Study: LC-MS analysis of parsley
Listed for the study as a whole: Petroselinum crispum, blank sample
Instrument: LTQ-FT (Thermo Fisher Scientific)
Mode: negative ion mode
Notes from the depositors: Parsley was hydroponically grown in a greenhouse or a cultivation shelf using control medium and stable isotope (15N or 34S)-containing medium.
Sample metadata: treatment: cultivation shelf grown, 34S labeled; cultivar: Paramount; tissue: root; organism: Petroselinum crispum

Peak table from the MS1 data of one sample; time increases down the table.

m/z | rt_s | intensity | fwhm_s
775.318 | 3108 | 1.9e4 | 16
685.380 | 3111 | 2.9e4 | 22
923.335 | 3111 | 1.3e4 | 18
1047.389 | 3113 | 1.2e4 | 31
879.271 | 3118 | 3.2e4 | 18
181.071 | 3118 | 1.6e4 | 18
742.266 | 3118 | 1.4e4 | 13
509.239 | 3118 | 1.4e4 | 16
535.240 | 3120 | 4.3e4 | 16
696.308 | 3120 | 1.8e4 | 13
711.193 | 3120 | 1.5e4 | 16
699.265 | 3120 | 1.5e4 | 16
649.177 | 3129 | 5.3e4 | 16
905.325 | 3129 | 3.9e4 | 20
623.162 | 3129 | 2.9e4 | 14
859.319 | 3129 | 1.7e4 | 14
563.271 | 3129 | 1.5e4 | 16
891.308 | 3136 | 4.2e4 | 26
771.251 | 3136 | 1.3e4 | 16
787.245 | 3138 | 1.5e4 | 16
771.214 | 3140 | 4.4e4 | 19
529.239 | 3140 | 1.6e4 | 17
712.303 | 3143 | 3.0e4 | 14
181.072 | 3143 | 1.7e4 | 42
710.287 | 3145 | 2.2e4 | 22
583.167 | 3145 | 1.8e4 | 17
825.188 | 3145 | 1.6e4 | 19
577.287 | 3148 | 2.5e4 | 19
1185.384 | 3150 | 3.0e4 | 17
607.203 | 3150 | 1.4e4 | 17
695.182 | 3155 | 3.3e4 | 26
601.214 | 3157 | 4.1e4 | 14
937.314 | 3160 | 3.4e4 | 31
685.380 | 3160 | 3.1e4 | 24
181.072 | 3160 | 1.6e4 | 50
819.272 | 3160 | 1.5e4 | 19
859.319 | 3162 | 1.9e4 | 14
773.266 | 3162 | 1.4e4 | 19
847.230 | 3164 | 5.2e4 | 38
645.182 | 3164 | 2.7e4 | 16
